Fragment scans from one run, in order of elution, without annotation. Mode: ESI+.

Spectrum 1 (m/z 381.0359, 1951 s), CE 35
TALL [above 33% of base peak]: m/z 312.9832
MEDIUM [8-33%]: m/z 311.9783

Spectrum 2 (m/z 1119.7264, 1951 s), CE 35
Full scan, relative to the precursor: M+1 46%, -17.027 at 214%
TALL [above 33% of base peak]: m/z 525.8893; 665.0269; 790.9457; 795.2958; 796.3004; 948.8997; 957.2141; 986.9053; 1101.8595
MEDIUM [8-33%]: m/z 488.2866; 810.0592; 1025.0178; 1034.4841

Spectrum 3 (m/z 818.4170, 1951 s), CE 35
TALL [above 33% of base peak]: m/z 679.9965; 736.2045; 786.5809
MEDIUM [8-33%]: m/z 665.8729; 687.7724; 736.9313; 744.1627; 777.7733; 778.4518; 800.7443
SHORT [below 8%]: m/z 472.2995; 571.3768; 722.2763; 801.5867

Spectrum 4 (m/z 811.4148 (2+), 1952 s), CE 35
TALL [above 33% of base peak]: m/z 680.2167; 736.9883
MEDIUM [8-33%]: m/z 666.1502; 681.0259; 722.8115; 736.3549; 788.2979; 793.6450; 1164.5796; 1165.5554; 1222.5082
SHORT [below 8%]: m/z 737.9077; 788.9007; 1066.4937

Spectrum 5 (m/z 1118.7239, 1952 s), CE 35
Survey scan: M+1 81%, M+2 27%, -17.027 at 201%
TALL [above 33% of base peak]: m/z 506.6898; 511.1232; 682.0759; 731.4075; 908.3059; 953.7815; 1005.6130; 1100.6130

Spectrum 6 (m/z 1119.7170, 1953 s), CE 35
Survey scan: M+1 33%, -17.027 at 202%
TALL [above 33% of base peak]: m/z 860.5267; 893.6069; 939.6591; 957.3708; 1101.8124
MEDIUM [8-33%]: m/z 1101.1262

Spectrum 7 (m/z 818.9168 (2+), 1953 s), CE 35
TALL [above 33% of base peak]: m/z 679.8015; 736.1970; 736.9828; 786.6450; 1164.4714
MEDIUM [8-33%]: m/z 680.5245; 687.9502; 744.3105; 777.8116; 778.6060; 787.5220; 1065.3629; 1165.5487; 1221.5354

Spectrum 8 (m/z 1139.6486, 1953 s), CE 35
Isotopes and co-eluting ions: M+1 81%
TALL [above 33% of base peak]: m/z 1081.5515; 1121.5376
SHORT [below 8%]: m/z 1010.4824; 1053.5146; 1082.6010; 1111.6526

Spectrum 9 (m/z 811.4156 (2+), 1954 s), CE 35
TALL [above 33% of base peak]: m/z 680.3806; 736.9562
MEDIUM [8-33%]: m/z 666.2199; 722.9399; 788.5416; 1165.5427
SHORT [below 8%]: m/z 728.5167; 737.9567; 793.4337; 794.0600; 1066.4407; 1164.5123; 1166.5909; 1222.5500

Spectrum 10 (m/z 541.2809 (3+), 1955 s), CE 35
TALL [above 33% of base peak]: m/z 736.5211
MEDIUM [8-33%]: m/z 491.3885; 509.6588
SHORT [below 8%]: m/z 497.9265; 525.6686; 680.0739; 737.3970

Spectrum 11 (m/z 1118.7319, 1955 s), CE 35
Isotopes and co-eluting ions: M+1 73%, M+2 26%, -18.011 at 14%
TALL [above 33% of base peak]: m/z 648.6293; 887.1707; 898.4231; 956.3947; 1061.6404; 1085.6709; 1091.4032; 1100.2686
MEDIUM [8-33%]: m/z 682.6822; 778.9850; 795.5195; 957.4170

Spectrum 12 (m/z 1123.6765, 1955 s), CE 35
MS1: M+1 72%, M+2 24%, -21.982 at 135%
TALL [above 33% of base peak]: m/z 1066.6571
MEDIUM [8-33%]: m/z 1065.8247; 1106.6096
SHORT [below 8%]: m/z 995.5847; 1038.5598; 1067.7469; 1096.6720; 1105.6655

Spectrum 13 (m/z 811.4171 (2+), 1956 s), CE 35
TALL [above 33% of base peak]: m/z 680.2302; 737.1147
MEDIUM [8-33%]: m/z 666.2377; 680.9308; 723.0649; 736.3997; 788.3878; 1165.5377; 1222.5383
SHORT [below 8%]: m/z 666.9241; 728.1514; 793.5483; 1066.4187; 1164.5620

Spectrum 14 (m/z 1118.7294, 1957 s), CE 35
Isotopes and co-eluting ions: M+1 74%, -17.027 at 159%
TALL [above 33% of base peak]: m/z 504.9664; 650.4238; 682.2742; 969.9803; 1059.5737; 1100.8092
MEDIUM [8-33%]: m/z 439.4595; 558.4452; 632.2762; 648.1064; 667.1161; 827.3690; 989.4775; 1074.4969

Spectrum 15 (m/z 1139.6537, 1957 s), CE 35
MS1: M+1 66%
TALL [above 33% of base peak]: m/z 1081.5310; 1121.5885
SHORT [below 8%]: m/z 1010.6277; 1053.5759; 1082.6150; 1111.5978

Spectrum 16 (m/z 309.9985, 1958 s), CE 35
TALL [above 33% of base peak]: m/z 246.0277; 267.9757; 281.9375
MEDIUM [8-33%]: m/z 203.9833; 244.0237
SHORT [below 8%]: m/z 177.0885; 202.0804; 208.1140; 209.1331; 210.1558; 211.1897; 240.0165; 245.1371; 247.1820

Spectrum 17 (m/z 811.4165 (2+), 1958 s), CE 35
TALL [above 33% of base peak]: m/z 680.3745; 736.6959; 737.4467
MEDIUM [8-33%]: m/z 666.1256; 723.0331; 788.3646; 794.0574; 1164.5459; 1165.4585
SHORT [below 8%]: m/z 789.0027; 802.1422; 1066.4706; 1166.5748; 1222.5247

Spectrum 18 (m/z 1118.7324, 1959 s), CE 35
TALL [above 33% of base peak]: m/z 407.3462; 956.0938; 1102.6548
MEDIUM [8-33%]: m/z 504.3114; 660.4207; 713.1590; 795.3469; 987.2981; 1100.8561

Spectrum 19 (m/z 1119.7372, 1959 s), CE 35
TALL [above 33% of base peak]: m/z 485.9465; 493.3432; 529.4325; 664.6056; 665.4479; 777.7361; 903.1158; 921.3182; 1091.3093; 1101.5394
MEDIUM [8-33%]: m/z 682.4615; 961.5518

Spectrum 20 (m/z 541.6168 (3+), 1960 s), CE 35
TALL [above 33% of base peak]: m/z 736.8843
MEDIUM [8-33%]: m/z 491.5609; 509.9269
SHORT [below 8%]: m/z 498.0790; 525.8384; 582.9070; 680.2371; 737.9119

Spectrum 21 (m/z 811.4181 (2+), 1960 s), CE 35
TALL [above 33% of base peak]: m/z 680.2891; 737.0052
MEDIUM [8-33%]: m/z 666.4700; 681.0692; 723.1058; 736.3515; 788.4478; 794.0141; 1164.5021; 1165.5243
SHORT [below 8%]: m/z 1065.5055; 1066.4401; 1166.5627; 1222.5216

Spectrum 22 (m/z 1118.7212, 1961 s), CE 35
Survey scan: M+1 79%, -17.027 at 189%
TALL [above 33% of base peak]: m/z 357.3931; 371.9803; 614.0283; 660.5972; 956.0958; 1063.1136; 1100.2153
MEDIUM [8-33%]: m/z 957.5128; 989.6147

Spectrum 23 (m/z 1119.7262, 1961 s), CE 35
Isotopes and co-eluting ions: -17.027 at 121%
TALL [above 33% of base peak]: m/z 792.8977; 794.4847; 903.3000; 947.5193; 957.5909; 1062.5552; 1101.4130; 1102.0245; 1110.3575
MEDIUM [8-33%]: m/z 824.7939

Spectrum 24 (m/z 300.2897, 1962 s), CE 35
TALL [above 33% of base peak]: m/z 282.2727

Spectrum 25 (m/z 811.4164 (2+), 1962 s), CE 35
TALL [above 33% of base peak]: m/z 680.2737; 736.7152; 737.4391
MEDIUM [8-33%]: m/z 666.2289; 680.9747; 722.7690; 788.6108; 793.5084; 1066.4620; 1164.5247; 1165.5547
SHORT [below 8%]: m/z 1065.4827; 1166.5559; 1222.5161

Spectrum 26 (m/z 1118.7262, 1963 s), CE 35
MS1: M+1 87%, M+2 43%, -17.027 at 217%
TALL [above 33% of base peak]: m/z 794.3851; 1020.3180; 1091.8240
MEDIUM [8-33%]: m/z 762.2873; 907.5127

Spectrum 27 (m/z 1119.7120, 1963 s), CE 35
TALL [above 33% of base peak]: m/z 581.3849; 1018.9607; 1091.6813; 1101.4476

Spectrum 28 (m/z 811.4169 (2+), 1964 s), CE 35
TALL [above 33% of base peak]: m/z 680.2684; 736.7839; 737.5806
MEDIUM [8-33%]: m/z 666.4387; 680.9861; 722.7117; 788.5148; 793.6252; 1066.4487; 1164.6731; 1165.5546; 1222.5045
SHORT [below 8%]: m/z 728.0606; 1166.5144

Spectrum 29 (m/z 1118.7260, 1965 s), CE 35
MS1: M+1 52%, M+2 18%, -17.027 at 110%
TALL [above 33% of base peak]: m/z 325.0995; 538.3306; 643.7335; 776.4968; 781.4250; 794.1478; 795.6792; 955.9272; 1100.2985
MEDIUM [8-33%]: m/z 485.3932; 493.0906; 665.4218

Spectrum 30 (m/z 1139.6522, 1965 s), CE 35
TALL [above 33% of base peak]: m/z 1081.5725; 1121.5690
SHORT [below 8%]: m/z 1010.6058; 1053.4471; 1082.6399; 1111.6010

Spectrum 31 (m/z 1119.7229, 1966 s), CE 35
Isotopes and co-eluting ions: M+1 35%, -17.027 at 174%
TALL [above 33% of base peak]: m/z 893.4596; 1042.9564; 1043.9404; 1061.8699; 1101.5183
MEDIUM [8-33%]: m/z 752.2064; 962.6781

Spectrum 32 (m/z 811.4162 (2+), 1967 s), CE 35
TALL [above 33% of base peak]: m/z 680.3658; 736.9207
MEDIUM [8-33%]: m/z 666.3934; 722.8464; 788.4926; 1165.4756
SHORT [below 8%]: m/z 728.1434; 737.8887; 793.9454; 802.0917; 1066.3253; 1164.4927; 1166.5129; 1222.5260

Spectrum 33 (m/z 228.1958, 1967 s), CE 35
TALL [above 33% of base peak]: m/z 175.1403; 193.2277; 210.1787; 211.1610
SHORT [below 8%]: m/z 97.1068; 109.1266; 129.1340; 133.0909; 135.1551; 147.0251

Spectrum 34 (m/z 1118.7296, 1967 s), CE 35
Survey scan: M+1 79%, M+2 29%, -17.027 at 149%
TALL [above 33% of base peak]: m/z 636.0772; 666.3362; 795.3616; 1018.3606; 1100.7279
MEDIUM [8-33%]: m/z 487.8647; 833.0682; 957.7029; 1082.9717

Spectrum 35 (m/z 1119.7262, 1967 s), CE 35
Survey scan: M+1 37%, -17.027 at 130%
TALL [above 33% of base peak]: m/z 811.6609; 893.5933; 960.4700; 1063.3025
MEDIUM [8-33%]: m/z 957.2782

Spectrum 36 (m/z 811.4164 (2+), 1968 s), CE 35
TALL [above 33% of base peak]: m/z 680.2374; 736.9703
MEDIUM [8-33%]: m/z 666.2874; 680.9781; 723.1923; 788.5475; 1165.4834
SHORT [below 8%]: m/z 728.0711; 793.7748; 1065.5427; 1066.4685; 1164.5397; 1166.4657; 1222.4843

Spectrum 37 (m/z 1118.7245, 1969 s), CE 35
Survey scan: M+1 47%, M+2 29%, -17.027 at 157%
TALL [above 33% of base peak]: m/z 654.2595; 662.3306; 819.4840; 881.7277; 954.1556; 980.7063
MEDIUM [8-33%]: m/z 925.0618; 987.1674

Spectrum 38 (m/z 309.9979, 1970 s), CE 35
TALL [above 33% of base peak]: m/z 246.0581; 267.9733; 282.0770
MEDIUM [8-33%]: m/z 201.9760; 204.0813; 244.0556; 247.0983
SHORT [below 8%]: m/z 175.0356; 177.0421; 208.1890; 209.1589; 211.1197; 245.2211; 269.2225

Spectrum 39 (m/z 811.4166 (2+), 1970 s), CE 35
TALL [above 33% of base peak]: m/z 680.1918; 736.7773; 737.4866
MEDIUM [8-33%]: m/z 666.1508; 681.0145; 723.0670; 788.2979; 793.6350; 1164.6455; 1165.5352; 1222.5331
SHORT [below 8%]: m/z 728.0345; 788.9887; 1066.5007

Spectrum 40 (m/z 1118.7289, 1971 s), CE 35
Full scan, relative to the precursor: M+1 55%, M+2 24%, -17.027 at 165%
TALL [above 33% of base peak]: m/z 965.8940; 989.5413; 1008.6558; 1056.7683; 1058.4719; 1091.5381; 1100.5371
MEDIUM [8-33%]: m/z 956.3402; 1041.7380

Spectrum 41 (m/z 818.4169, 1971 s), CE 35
TALL [above 33% of base peak]: m/z 680.0438; 736.5052; 778.0751; 786.6168
MEDIUM [8-33%]: m/z 666.0457; 722.5349; 744.3055; 800.7266
SHORT [below 8%]: m/z 308.2091; 472.2662; 687.6179; 727.9722; 801.3956; 808.4871

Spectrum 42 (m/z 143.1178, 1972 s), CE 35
TALL [above 33% of base peak]: m/z 125.0871
MEDIUM [8-33%]: m/z 97.1285; 102.0779
SHORT [below 8%]: m/z 71.0846; 83.0315; 98.9492; 115.1357; 128.0773

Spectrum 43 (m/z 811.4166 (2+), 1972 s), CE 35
TALL [above 33% of base peak]: m/z 680.2224; 736.7491
MEDIUM [8-33%]: m/z 666.1924; 681.0522; 722.9178; 737.4662; 788.3235; 793.6216; 1165.5259; 1222.4885
SHORT [below 8%]: m/z 789.0200; 1066.4196; 1164.5408; 1166.4910

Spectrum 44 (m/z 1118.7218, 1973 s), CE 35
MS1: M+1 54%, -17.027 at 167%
TALL [above 33% of base peak]: m/z 600.0753; 681.4089; 956.2689
MEDIUM [8-33%]: m/z 663.7915; 682.5735; 838.8059

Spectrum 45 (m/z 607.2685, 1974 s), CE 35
TALL [above 33% of base peak]: m/z 395.2077
MEDIUM [8-33%]: m/z 363.1978; 396.2988
SHORT [below 8%]: m/z 575.3707

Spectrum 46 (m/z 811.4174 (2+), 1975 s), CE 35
TALL [above 33% of base peak]: m/z 680.4541; 736.7868; 737.4568
MEDIUM [8-33%]: m/z 666.3726; 679.8353; 722.8343; 788.5561; 793.5403; 1164.4545; 1165.5682; 1222.5200
SHORT [below 8%]: m/z 802.0386; 1066.3915; 1166.4435

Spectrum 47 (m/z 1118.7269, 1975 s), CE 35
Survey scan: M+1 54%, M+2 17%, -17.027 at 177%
TALL [above 33% of base peak]: m/z 368.2953; 666.6666; 833.4828; 1046.6985; 1100.8698

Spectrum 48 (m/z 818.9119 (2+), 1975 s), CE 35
TALL [above 33% of base peak]: m/z 680.0085; 736.5319; 777.8474; 778.6555; 786.4037; 787.0424; 1164.5231
MEDIUM [8-33%]: m/z 666.0836; 737.4727; 744.5123; 801.1135; 1065.4327; 1165.5388; 1221.4613

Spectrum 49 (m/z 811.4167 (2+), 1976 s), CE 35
TALL [above 33% of base peak]: m/z 680.2556; 736.9201
MEDIUM [8-33%]: m/z 666.1697; 680.9891; 722.9461; 788.4777; 793.6208; 1164.5148; 1165.5503
SHORT [below 8%]: m/z 728.0368; 737.9039; 1066.4453; 1166.4423; 1222.5543

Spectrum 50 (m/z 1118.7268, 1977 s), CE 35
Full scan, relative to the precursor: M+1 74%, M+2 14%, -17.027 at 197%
TALL [above 33% of base peak]: m/z 417.2079; 620.3457; 892.3055; 966.2758; 967.3918; 1056.8352; 1090.4720; 1100.6302
MEDIUM [8-33%]: m/z 602.2052; 682.3545; 694.7316; 859.7017; 876.1689; 1077.8658

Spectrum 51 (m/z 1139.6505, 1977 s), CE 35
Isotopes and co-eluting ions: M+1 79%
TALL [above 33% of base peak]: m/z 1081.5465; 1121.5334
SHORT [below 8%]: m/z 1010.5024; 1053.5845; 1082.6035; 1111.6194

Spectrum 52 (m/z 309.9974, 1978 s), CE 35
TALL [above 33% of base peak]: m/z 246.0364; 267.8871; 282.0234
MEDIUM [8-33%]: m/z 201.9748; 204.0015; 209.0755; 244.0166
SHORT [below 8%]: m/z 175.0585; 176.9666; 208.0511; 210.1704; 211.1581; 245.2648; 247.0824

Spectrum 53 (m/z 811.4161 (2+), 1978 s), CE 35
TALL [above 33% of base peak]: m/z 680.3659; 736.8248
MEDIUM [8-33%]: m/z 666.2538; 723.0746; 737.5936; 788.4783; 794.0123; 1164.5527; 1165.4989
SHORT [below 8%]: m/z 793.2089; 1065.6466; 1066.5961; 1166.5807; 1222.5237

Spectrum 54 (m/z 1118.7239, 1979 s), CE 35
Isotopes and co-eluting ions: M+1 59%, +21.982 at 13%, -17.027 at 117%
TALL [above 33% of base peak]: m/z 357.3253; 534.3187; 681.5851; 743.4506; 777.6275; 917.8264; 1031.4240; 1088.5300
MEDIUM [8-33%]: m/z 605.4576; 986.1821; 1100.9423

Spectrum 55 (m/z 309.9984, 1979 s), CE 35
TALL [above 33% of base peak]: m/z 246.0755; 267.9290; 282.0225
MEDIUM [8-33%]: m/z 204.0028; 244.0113
SHORT [below 8%]: m/z 177.0173; 179.9997; 202.0420; 208.0783; 209.0935; 211.1965; 239.9471; 245.0833; 247.1136

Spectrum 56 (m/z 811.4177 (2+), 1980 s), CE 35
TALL [above 33% of base peak]: m/z 680.5341; 736.9232
MEDIUM [8-33%]: m/z 666.2919; 679.8875; 722.9637; 788.3325; 793.6658; 1165.5042
SHORT [below 8%]: m/z 728.0330; 789.0787; 1066.4680; 1164.4722; 1166.5254; 1222.4994

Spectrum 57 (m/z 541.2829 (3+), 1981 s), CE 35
TALL [above 33% of base peak]: m/z 736.5187
MEDIUM [8-33%]: m/z 491.3281
SHORT [below 8%]: m/z 497.7861; 509.7508; 525.5724; 582.7169; 626.2316; 679.8639; 680.5189; 737.4294

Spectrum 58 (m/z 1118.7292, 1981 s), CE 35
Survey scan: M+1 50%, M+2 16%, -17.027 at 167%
TALL [above 33% of base peak]: m/z 665.1287; 939.4384; 1006.6158; 1100.6531
MEDIUM [8-33%]: m/z 345.1148; 610.0000; 623.3021; 681.4150; 722.6623

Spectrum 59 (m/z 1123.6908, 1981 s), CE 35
TALL [above 33% of base peak]: m/z 1066.0781; 1066.6929; 1106.6896
MEDIUM [8-33%]: m/z 995.6011; 1106.0083
SHORT [below 8%]: m/z 864.5507; 994.7533; 1038.5996; 1062.6328; 1067.6454; 1096.5648

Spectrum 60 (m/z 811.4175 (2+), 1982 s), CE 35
TALL [above 33% of base peak]: m/z 680.3555; 736.7852
MEDIUM [8-33%]: m/z 666.1999; 722.8353; 737.5662; 788.4782; 793.6465; 1165.4946; 1166.4792; 1222.6788
SHORT [below 8%]: m/z 802.1772; 1065.5876; 1066.5486; 1164.4744

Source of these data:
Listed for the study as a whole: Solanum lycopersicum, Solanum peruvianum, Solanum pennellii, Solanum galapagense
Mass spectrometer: LTQ-FT (Thermo Fisher Scientific)
Sample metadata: tissue: fruit; organism: Solanum peruvianum; cultivar: LA0372
Study: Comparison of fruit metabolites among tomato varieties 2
